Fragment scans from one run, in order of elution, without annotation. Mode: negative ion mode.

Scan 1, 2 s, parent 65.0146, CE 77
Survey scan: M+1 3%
65.0146:100 64.0068:2

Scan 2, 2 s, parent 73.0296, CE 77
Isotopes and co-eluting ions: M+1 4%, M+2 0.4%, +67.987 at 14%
73.0296:100 44.9527:1

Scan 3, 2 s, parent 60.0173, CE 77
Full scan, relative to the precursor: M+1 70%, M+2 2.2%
60.0173:100 59.9854:5

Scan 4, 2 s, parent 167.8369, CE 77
132.8681:100 167.8370:13

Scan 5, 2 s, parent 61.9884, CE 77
61.9885:100 45.9936:7

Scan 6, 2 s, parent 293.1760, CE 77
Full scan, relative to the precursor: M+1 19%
221.1550:100 236.1058:64 220.1472:55 274.8820:9 71.0142:7 192.1154:7 193.1603:4 96.9604:4 214.9146:3 148.0527:3 269.9642:2 162.9214:2

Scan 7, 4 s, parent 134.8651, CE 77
134.8656:100 99.9257:2 65.9990:1

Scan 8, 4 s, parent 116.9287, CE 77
116.9275:100 99.9259:44 90.0098:13 73.0296:2

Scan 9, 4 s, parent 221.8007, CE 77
123.9023:100 221.8007:10 61.9887:5 132.8692:4

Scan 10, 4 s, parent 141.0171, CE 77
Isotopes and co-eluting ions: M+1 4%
59.0139:100 100.9646:3 99.0391:3 114.0108:3

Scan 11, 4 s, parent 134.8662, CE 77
134.8656:100 99.9261:3 65.0146:1 41.9986:1 93.0461:1 94.1025:1

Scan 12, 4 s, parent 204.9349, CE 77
107.0365:100 65.0147:15 121.0526:9 66.0100:7 48.0197:4 104.0265:4

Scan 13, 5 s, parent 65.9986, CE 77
65.9987:100 42.9866:4 43.6830:3 43.1509:3 42.6272:3 45.5035:3

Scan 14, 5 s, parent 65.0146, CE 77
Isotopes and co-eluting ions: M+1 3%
65.0146:100 64.0068:4

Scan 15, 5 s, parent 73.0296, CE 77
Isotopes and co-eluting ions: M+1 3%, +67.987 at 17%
73.0296:100 41.5394:1

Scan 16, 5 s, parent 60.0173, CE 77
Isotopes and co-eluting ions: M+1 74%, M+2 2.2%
60.0173:100 59.9854:4 59.0139:1

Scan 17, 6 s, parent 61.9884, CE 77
61.9885:100 45.9935:7

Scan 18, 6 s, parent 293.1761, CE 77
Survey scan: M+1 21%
221.1549:100 220.1470:63 236.1059:59 192.1158:8 274.8818:7 71.0141:5 221.1823:4 96.9605:4 293.1781:4 194.9748:3 193.1588:3 177.0929:3

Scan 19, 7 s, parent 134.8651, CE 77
134.8657:100 99.9259:3 65.0149:1 93.0458:1 65.9987:1

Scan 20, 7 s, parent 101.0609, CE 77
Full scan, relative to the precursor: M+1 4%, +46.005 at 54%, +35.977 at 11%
101.0610:100 64.9281:4

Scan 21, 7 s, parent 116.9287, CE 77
116.9279:100 99.9260:39 90.0099:13 65.0148:2 59.0144:1

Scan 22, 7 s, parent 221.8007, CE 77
123.9022:100 221.8014:13 61.9884:6 159.8877:5 113.9363:2

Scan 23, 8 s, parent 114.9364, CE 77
114.9364:100 73.0407:14 98.9638:2

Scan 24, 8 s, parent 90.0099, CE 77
90.0098:100 44.3348:7 78.4580:7 61.3322:7 46.1887:6

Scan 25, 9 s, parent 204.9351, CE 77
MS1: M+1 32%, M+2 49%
107.0366:100 65.0147:17 66.0101:11 169.8645:4 192.8058:4 128.8678:4 202.9834:4

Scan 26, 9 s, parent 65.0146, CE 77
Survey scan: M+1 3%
65.0146:100 64.0068:3

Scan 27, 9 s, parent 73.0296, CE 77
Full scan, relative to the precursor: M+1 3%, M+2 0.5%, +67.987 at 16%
73.0296:100

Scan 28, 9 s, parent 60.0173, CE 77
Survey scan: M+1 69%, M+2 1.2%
60.0173:100 59.9854:4

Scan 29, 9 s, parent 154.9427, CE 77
66.0099:100 76.9703:27 151.0068:10 44.9455:10

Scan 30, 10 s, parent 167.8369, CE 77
132.8681:100 167.8370:13

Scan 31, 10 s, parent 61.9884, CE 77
61.9885:100 45.9935:8

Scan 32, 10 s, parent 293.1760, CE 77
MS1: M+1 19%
221.1549:100 236.1057:51 220.1472:49 274.8812:8 192.1163:6 71.0141:6 293.1791:4 218.0951:4 194.9746:4 106.0414:4 193.1623:3 96.9601:3 148.0530:2 283.8624:2 66.9877:2

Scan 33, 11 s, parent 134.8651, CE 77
134.8657:100 99.9260:3 65.9986:1 41.0147:1 66.0103:1 126.8288:1 74.9882:1 70.9840:1 69.9375:1

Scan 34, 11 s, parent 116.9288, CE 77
116.9278:100 99.9260:35 90.0100:11

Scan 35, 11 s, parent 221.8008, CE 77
123.9023:100 221.8007:10 61.9884:6 115.8444:3 131.0364:3 51.0078:3 126.8756:3 202.2045:3

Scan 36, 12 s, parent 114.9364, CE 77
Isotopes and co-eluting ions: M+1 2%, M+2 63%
114.9365:100 73.0406:11 41.9986:4 97.9313:3 42.0021:2 103.1311:2

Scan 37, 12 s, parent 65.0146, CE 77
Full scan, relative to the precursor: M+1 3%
65.0147:100 64.0068:4

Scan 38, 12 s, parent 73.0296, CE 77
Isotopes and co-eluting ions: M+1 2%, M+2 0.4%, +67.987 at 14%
73.0296:100

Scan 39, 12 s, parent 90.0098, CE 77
90.0098:100 50.2105:6 70.0155:6 56.3362:6 59.7304:6

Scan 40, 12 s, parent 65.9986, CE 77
65.9987:100 45.9770:4 45.0901:4 44.4758:3 47.1734:3

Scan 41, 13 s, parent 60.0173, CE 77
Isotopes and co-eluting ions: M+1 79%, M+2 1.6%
60.0173:100 59.9854:4

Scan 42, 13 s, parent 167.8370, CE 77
132.8681:100 167.8368:18

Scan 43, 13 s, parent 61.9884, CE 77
61.9885:100 45.9935:6

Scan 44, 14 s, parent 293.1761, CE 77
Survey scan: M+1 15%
221.1550:100 236.1056:55 220.1471:50 274.8803:10 192.1162:9 71.0142:7 96.9605:5 293.1800:4 221.1827:4 193.1605:3 106.0414:3 113.0844:2 61.9885:2 195.9778:2

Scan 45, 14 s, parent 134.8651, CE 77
134.8656:100 99.9262:2 82.0412:1 93.0460:1 65.9987:1 93.9305:1 53.0378:1 49.9422:1

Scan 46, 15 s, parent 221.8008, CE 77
123.9022:100 221.8005:8 61.9886:5 145.8864:4 132.8684:3 159.8869:3 218.8026:3 79.0546:3

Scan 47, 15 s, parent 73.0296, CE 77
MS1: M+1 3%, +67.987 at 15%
73.0296:100

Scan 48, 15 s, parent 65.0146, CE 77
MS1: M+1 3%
65.0147:100 64.0068:3

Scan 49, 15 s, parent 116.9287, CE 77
116.9279:100 99.9260:40 90.0101:7 47.0321:2

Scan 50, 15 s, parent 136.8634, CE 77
136.8631:100 83.0139:6 59.0138:4 76.9704:3 94.9805:3 41.0147:3 60.9998:3 92.9774:3

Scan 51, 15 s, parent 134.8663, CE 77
134.8656:100 99.9261:3 95.5282:1

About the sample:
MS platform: Thermo Orbitrap Exploris 240
Preparation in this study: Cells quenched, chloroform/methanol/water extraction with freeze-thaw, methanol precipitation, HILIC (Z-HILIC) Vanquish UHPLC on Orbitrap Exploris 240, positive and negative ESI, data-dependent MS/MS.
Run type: pooled QC
This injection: material: Bacterial cells
Title: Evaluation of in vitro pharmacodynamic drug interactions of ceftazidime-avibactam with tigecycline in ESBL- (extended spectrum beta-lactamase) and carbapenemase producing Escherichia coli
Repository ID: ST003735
